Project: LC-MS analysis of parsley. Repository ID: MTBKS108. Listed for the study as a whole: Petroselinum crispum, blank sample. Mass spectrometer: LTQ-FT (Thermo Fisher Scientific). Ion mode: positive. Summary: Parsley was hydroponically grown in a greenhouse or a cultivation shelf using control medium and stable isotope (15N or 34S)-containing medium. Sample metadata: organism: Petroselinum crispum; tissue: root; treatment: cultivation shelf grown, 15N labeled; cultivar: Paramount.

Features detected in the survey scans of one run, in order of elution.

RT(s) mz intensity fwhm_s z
4169 657.3018 4.1e4 15 1
4169 674.3160 2.0e4 17 -
4174 611.2599 2.1e4 21 1
4176 439.3600 4.6e4 14 1
4176 651.2921 4.1e4 17 1
4176 634.3004 1.6e4 14 -
4176 812.4880 1.5e4 14 1
4181 565.2180 2.8e4 13 1
4188 553.1073 4.9e4 6 -
4188 276.3744 4.6e4 7 -
4191 368.4968 5.9e4 13 -
4191 123.0345 3.6e4 11 -
4191 110.5938 3.3e4 15 -
4191 158.0127 2.8e4 17 -
4191 110.5326 2.7e4 17 -
4191 581.5569 2.2e4 15 -
4191 100.6013 2.0e4 13 -
4191 1381.1233 1.5e4 17 -
4191 552.4752 1.5e4 17 -
4191 409.2491 1.3e4 17 -
4193 276.3828 9.2e4 13 1
4193 549.2814 9.0e4 17 -
4193 557.2004 8.7e4 15 -
4193 221.1057 8.4e4 13 -
4193 158.1762 8.2e4 7 -
4193 138.2523 8.0e4 11 -
4193 158.0944 7.4e4 11 -
4193 122.9356 7.3e4 11 -
4193 221.3056 7.1e4 11 -
4193 138.3793 7.1e4 13 -
4193 369.8358 6.8e4 15 -
4193 1097.5673 5.5e4 13 1
4193 557.2108 5.3e4 13 -
4193 158.2581 5.1e4 11 -
4193 138.5029 5.0e4 17 -
4193 368.3876 4.7e4 13 3
4193 221.1455 4.5e4 13 -
4193 138.5041 4.2e4 11 -
4193 158.0741 4.2e4 13 -
4193 555.5273 3.9e4 17 -
4193 183.8660 3.9e4 15 -
4193 547.3145 3.7e4 15 -
4193 255.9641 3.5e4 17 -
4193 301.5182 3.3e4 13 -
4193 550.9895 3.1e4 19 -
4193 183.9252 3.1e4 9 -
4193 423.2130 3.1e4 19 -
4193 517.7155 3.0e4 17 -
4193 301.7711 3.0e4 17 -
4193 255.7820 3.0e4 17 -
4193 183.9263 3.0e4 15 -
4193 843.0915 3.0e4 17 -
4193 962.2378 2.9e4 21 -
4193 551.2288 2.9e4 15 -
4193 613.8502 2.8e4 17 -
4193 559.3229 2.7e4 15 -
4193 959.6707 2.4e4 21 -
4193 183.9759 2.4e4 17 -
4193 673.2178 2.3e4 17 -
4193 561.2213 2.3e4 13 -
4193 138.1617 2.2e4 11 -
4193 552.4637 2.1e4 21 2
4193 138.1294 2.1e4 17 -
4193 132.8911 2.1e4 15 -
4193 551.7816 2.1e4 15 -
4193 300.9242 2.1e4 17 -
4193 549.3277 2.0e4 9 -
4193 255.5358 2.0e4 13 -
4193 560.3196 2.0e4 19 -
4193 747.0842 2.0e4 17 -
4193 144.2702 2.0e4 13 -
4193 132.9489 2.0e4 13 -
4193 301.1761 1.9e4 13 -
4193 545.5006 1.9e4 15 -
4193 255.3545 1.9e4 17 -
4193 559.3038 1.9e4 17 -
4193 144.2021 1.9e4 15 -
4193 138.6292 1.8e4 15 -
4193 1107.3576 1.8e4 13 -
4193 612.6439 1.8e4 21 -
4193 138.0988 1.8e4 9 -
4193 1381.6423 1.8e4 13 -
4193 677.0188 1.8e4 17 -
4193 144.3281 1.7e4 17 -
4193 1105.4528 1.7e4 15 1
4193 552.4554 1.7e4 15 -
4193 221.7866 1.7e4 13 -
4193 138.0997 1.7e4 15 -
4193 144.2599 1.7e4 15 -
4193 301.8159 1.6e4 13 -
4193 132.8998 1.6e4 13 -
4193 132.8420 1.6e4 17 -
4193 302.0694 1.5e4 15 -
4193 554.2957 1.4e4 23 -
4193 138.6300 1.4e4 17 -
4193 553.5322 1.4e4 17 -
4193 554.2919 1.4e4 17 -
4193 519.2101 1.4e4 21 -
4195 557.1932 9.6e4 19 -
4195 368.4981 8.2e4 13 3
4195 122.9851 7.9e4 13 -
4195 138.2528 7.8e4 15 -
4195 553.1095 7.8e4 13 1
4195 553.3890 7.4e4 17 1
4195 110.6923 6.8e4 17 -
4195 221.5866 6.3e4 13 -
4195 549.3727 6.2e4 21 -
4195 110.5941 5.8e4 13 -
4195 184.9772 5.8e4 15 -
4195 557.1812 5.7e4 19 -
4195 553.2024 5.7e4 17 -
4195 1113.5440 5.6e4 13 1
4195 1097.5881 5.4e4 13 -
4195 110.8531 5.1e4 17 -
4195 549.3437 5.1e4 21 1
4195 553.2060 4.9e4 21 1
4195 158.1559 4.5e4 13 -
4195 558.2915 4.4e4 17 -
4195 553.1989 4.4e4 17 -
4195 138.5036 4.4e4 17 -
4195 277.3771 4.3e4 15 -
4195 553.1878 4.1e4 17 -
4195 138.2540 4.0e4 13 -
4195 138.5025 3.8e4 15 -
4195 220.9467 3.8e4 13 -
4195 368.0566 3.6e4 13 -
4195 184.1969 3.5e4 15 -
4195 138.1900 3.5e4 17 -
4195 369.7251 3.5e4 11 -
4195 122.8862 3.5e4 13 -
4195 553.1804 3.4e4 17 -
4195 221.6266 3.4e4 13 -
4195 100.6345 3.4e4 11 -
4195 553.3137 3.3e4 17 -
4195 562.9500 3.2e4 17 -
4195 1106.0120 3.2e4 13 -
4195 221.7465 3.1e4 13 -
4195 370.2816 3.0e4 13 -
4195 553.1693 3.0e4 17 -
4195 1098.5487 2.9e4 11 -
4195 964.8187 2.9e4 21 -
4195 158.2378 2.8e4 11 -
4195 1093.6614 2.8e4 13 -
4195 553.1619 2.8e4 17 -
4195 123.0470 2.7e4 11 -
4195 477.2251 2.7e4 17 -
4195 545.5087 2.7e4 19 -
4195 100.6676 2.7e4 13 -
4195 369.7225 2.6e4 11 -
4195 1117.6127 2.6e4 13 -
4195 553.3395 2.6e4 17 -
4195 123.0839 2.5e4 13 -
4195 553.1508 2.5e4 17 -
4195 690.5766 2.5e4 13 -
4195 367.9464 2.4e4 13 -
4195 158.3397 2.4e4 13 -
4195 553.1435 2.4e4 17 -
4195 649.9562 2.4e4 19 -
4195 750.2005 2.3e4 19 -
4195 614.7379 2.3e4 17 -
4195 553.1398 2.2e4 17 -
4195 275.8775 2.2e4 13 -
4195 553.1324 2.2e4 17 3
4195 1120.6016 2.2e4 17 -
4195 220.9865 2.1e4 13 -
4195 547.3065 2.1e4 17 -
4195 157.9925 2.1e4 13 -
4195 100.6263 2.1e4 13 -
4195 553.3654 2.0e4 17 -
4195 1125.8621 2.0e4 15 -
4195 748.6393 2.0e4 17 -
4195 368.7308 2.0e4 13 -
4195 967.4133 1.9e4 21 -
4195 1124.1034 1.9e4 17 -
4195 553.1175 1.9e4 17 3
4195 122.8985 1.8e4 13 -
4195 370.1699 1.8e4 13 -
4195 563.8324 1.8e4 19 -
4195 1122.3500 1.7e4 17 -
4195 553.0914 1.7e4 15 3
4195 675.7471 1.7e4 17 -
4195 1106.3595 1.6e4 13 -
4195 319.1878 1.6e4 17 -
4195 1111.4464 1.6e4 13 -
4195 100.5931 1.6e4 11 -
4195 221.5005 1.6e4 13 -
4195 520.7132 1.5e4 17 -
4195 553.0835 1.5e4 17 3
4195 553.0800 1.5e4 17 3
4195 480.4033 1.5e4 21 -
4195 553.0032 1.5e4 15 -
4195 276.8726 1.5e4 19 -
4195 553.0725 1.4e4 17 3
4195 556.0995 1.4e4 17 -
4195 100.6594 1.4e4 13 -
4195 553.0431 1.4e4 17 3
4195 368.2865 1.3e4 13 -
4195 841.1203 1.3e4 17 -
4195 553.0581 1.3e4 15 3
4195 483.0709 1.3e4 17 -
4195 1111.3870 1.3e4 11 -
4197 1102.5101 8.0e4 13 1
4197 221.4662 7.7e4 13 -
4197 110.6341 6.9e4 15 -
4197 110.6740 6.8e4 17 -
4197 110.6521 5.8e4 15 -
4197 554.2820 4.9e4 15 -
4197 184.6412 4.8e4 17 -
4197 122.9974 4.4e4 13 -
4197 122.9479 4.2e4 13 -
4197 184.5352 3.6e4 10 -
4197 110.5541 3.4e4 17 -
4197 552.2252 3.2e4 21 -
4197 553.3248 3.1e4 17 -
4197 561.1943 3.0e4 17 -
4197 110.4133 2.2e4 17 -
4197 110.4533 2.1e4 19 -
4197 1127.6266 2.1e4 17 -
4197 110.5723 2.0e4 19 -
4197 546.3351 2.0e4 17 -
4197 548.8164 1.9e4 15 -
4197 554.2873 1.9e4 21 -
4197 552.4872 1.8e4 13 2
4197 547.8391 1.8e4 15 -
4197 553.1249 1.8e4 17 3
4197 581.5365 1.7e4 31 -
4197 183.7049 1.7e4 15 -
4197 138.2860 1.5e4 17 -
4197 157.9313 1.5e4 13 -
4197 110.8344 1.5e4 17 -
4197 122.8370 1.5e4 13 -
4197 138.4115 1.4e4 13 -
4197 138.0368 1.4e4 15 -
4197 553.0648 1.3e4 17 3
4199 183.9772 8.5e4 13 2
4199 138.2531 8.1e4 15 -
4199 555.2743 6.0e4 15 1
4199 548.2944 5.3e4 15 -
4199 183.8667 4.5e4 13 3
4199 255.7498 4.0e4 17 -
4199 301.2209 3.9e4 17 -
4199 549.3826 3.6e4 24 -
4199 301.4733 3.6e4 17 -
4199 255.5681 3.5e4 17 -
4199 110.8934 3.4e4 19 -
4199 275.8811 3.4e4 17 -
4199 559.3148 3.3e4 15 -
4199 138.1284 3.1e4 15 -
4199 138.5047 2.8e4 15 -
4199 138.2245 2.4e4 17 -
4199 138.1276 2.1e4 17 -
4199 183.6458 2.0e4 17 -
4199 138.2866 2.0e4 17 -
4199 138.3489 2.0e4 13 -
4199 367.6136 1.7e4 13 -
4202 110.7732 5.7e4 6 -
4204 393.2562 5.2e4 16 -
4207 1117.4740 5.9e4 14 1
4207 555.2422 4.1e4 10 -
4207 581.2867 1.5e4 12 -
4209 228.1968 2.8e4 30 -
4211 564.2203 4.7e4 17 -
4211 583.2283 1.8e4 15 1
4213 567.2320 2.6e4 16 1
4213 565.2007 1.4e4 17 -
4213 627.2274 1.3e4 16 1
4218 649.3108 5.6e4 15 1
4223 567.2666 4.7e4 15 1
4223 657.2864 1.4e4 20 1
4234 627.2882 1.4e4 17 1
4236 587.2448 5.1e4 17 1
4240 324.2077 1.7e4 99 -
4243 579.2894 5.5e4 14 1
4243 449.2496 4.1e4 14 1
4243 641.3034 4.0e4 17 1
4248 609.2405 3.2e4 22 1
4248 711.2726 1.8e4 16 1
4251 643.2191 1.4e4 16 1
4253 401.1603 2.8e4 16 1
4253 248.0639 1.7e4 10 -
4256 487.1392 7.8e4 18 1
4256 642.2346 3.5e4 18 1
4256 663.1643 1.3e4 21 1
4258 641.2662 7.5e4 18 1
4258 217.0499 1.5e4 8 -
4261 713.2604 2.7e4 15 1
4264 569.2446 6.6e4 33 2
4264 551.2345 1.4e4 18 -
4266 503.1706 4.4e4 18 1
4268 635.2919 3.3e4 28 1
4271 331.2977 1.5e4 12 1
4273 494.2345 2.6e4 15 1
4278 893.3388 2.7e4 22 1
4278 863.3285 1.7e4 25 1
4286 677.3745 5.8e4 18 1
4286 694.4013 3.7e4 15 1
4286 353.2689 1.6e4 15 1
4288 659.3644 2.7e4 15 1
4288 497.3113 1.9e4 15 1
4288 567.2292 1.7e4 25 1
4293 597.2760 4.9e4 18 1
4296 565.2497 6.4e4 16 1
4299 341.2513 1.7e4 110 -
4301 581.2493 7.4e4 19 1
4301 453.2386 2.6e4 19 1
4309 407.2329 2.8e4 19 1
4309 279.0937 1.7e4 19 1
4315 611.2557 3.1e4 19 1
4315 517.3064 2.5e4 19 1
4315 249.2063 1.7e4 29 -
4320 405.2170 4.9e4 27 1
4320 341.2513 1.5e4 24 -
4323 651.1566 2.6e4 266 -
4323 587.2450 1.5e4 19 1
4325 271.1884 1.4e4 13 -
4331 432.2388 8.1e4 29 1
4333 418.2231 9.1e4 32 1
4333 409.1630 3.7e4 26 1
4333 405.2050 3.5e4 21 1
4333 795.3372 2.0e4 18 1
4333 471.2502 1.7e4 16 1
4339 249.2063 7.5e4 34 -
4344 625.2084 1.5e4 16 1
4349 859.4335 6.3e4 13 1
4349 409.2487 3.7e4 16 1
4349 271.1883 3.2e4 29 -
4349 425.2437 2.1e4 18 1
4352 327.2719 1.8e4 159 -
4352 324.2074 1.7e4 73 -
4354 341.2510 1.7e4 31 -
4354 533.2775 1.7e4 15 1
4364 253.0792 1.9e4 8 -
4370 255.0921 5.6e4 11 -
4372 581.5111 1.7e4 21 -
4372 552.4328 1.6e4 30 -
4377 562.9499 2.2e4 28 -
4377 843.0915 2.1e4 26 -
4377 614.7375 1.9e4 24 -
4377 673.2179 1.7e4 24 -
4377 251.8822 1.6e4 20 -
4377 251.8864 1.6e4 24 -
4377 581.4938 1.6e4 16 -
4377 560.3196 1.5e4 26 -
4377 254.2957 1.5e4 24 -
4377 581.4860 1.5e4 22 -
4377 748.6392 1.4e4 28 -
4377 613.7877 1.4e4 14 -
4377 563.8321 1.4e4 24 -
4377 552.4133 1.4e4 9 -
4377 526.1093 1.3e4 9 -
4379 643.2159 5.0e4 16 1
4379 517.7156 2.4e4 24 -
4379 964.8184 2.3e4 26 -
4379 552.4265 2.2e4 14 -
4379 962.2378 2.2e4 26 -
4379 750.2003 2.0e4 26 -
4379 526.1185 1.9e4 16 -
4379 561.1937 1.9e4 26 -
4379 1120.6018 1.8e4 20 -
4379 251.8845 1.8e4 22 -
4379 959.6711 1.8e4 28 -
4379 254.2997 1.6e4 20 -
4379 612.6439 1.6e4 24 -
4379 1124.1030 1.5e4 18 -
4379 1127.6267 1.5e4 22 -
4379 747.0846 1.4e4 26 -
4379 675.7468 1.4e4 24 -
4379 1122.3498 1.4e4 20 -
4379 731.3100 1.3e4 18 -
4381 505.1526 4.6e4 18 1
4381 650.1759 4.3e4 20 2
4381 532.1234 3.0e4 20 2
4381 613.8078 2.3e4 20 -
4381 581.5020 2.2e4 12 -
4381 251.8879 2.0e4 22 -
4381 649.9132 1.9e4 14 -
4381 690.5316 1.9e4 21 -
4381 524.1371 1.8e4 16 2
4381 605.0883 1.8e4 22 -
4381 254.2977 1.7e4 22 -
4381 254.2942 1.7e4 20 -
4381 480.3712 1.6e4 16 -
4381 967.4128 1.6e4 26 -
4381 736.5627 1.3e4 10 -
4385 657.2936 7.0e4 16 1
4385 613.7977 1.8e4 18 -
4385 690.5180 1.7e4 16 -
4385 552.4200 1.6e4 22 -
4385 649.9012 1.5e4 16 -
4392 449.2484 2.1e4 17 -
4397 533.2769 1.3e4 16 1
4399 477.2740 1.9e4 18 1
4404 649.3061 7.5e4 16 1
4404 653.4302 2.0e4 14 1
4408 379.2069 1.8e4 15 1
4413 361.2271 5.0e4 18 1
4413 341.2510 1.8e4 31 -
4413 343.2666 1.4e4 33 -
4413 567.2291 1.3e4 20 1
4418 613.2710 1.8e4 21 1
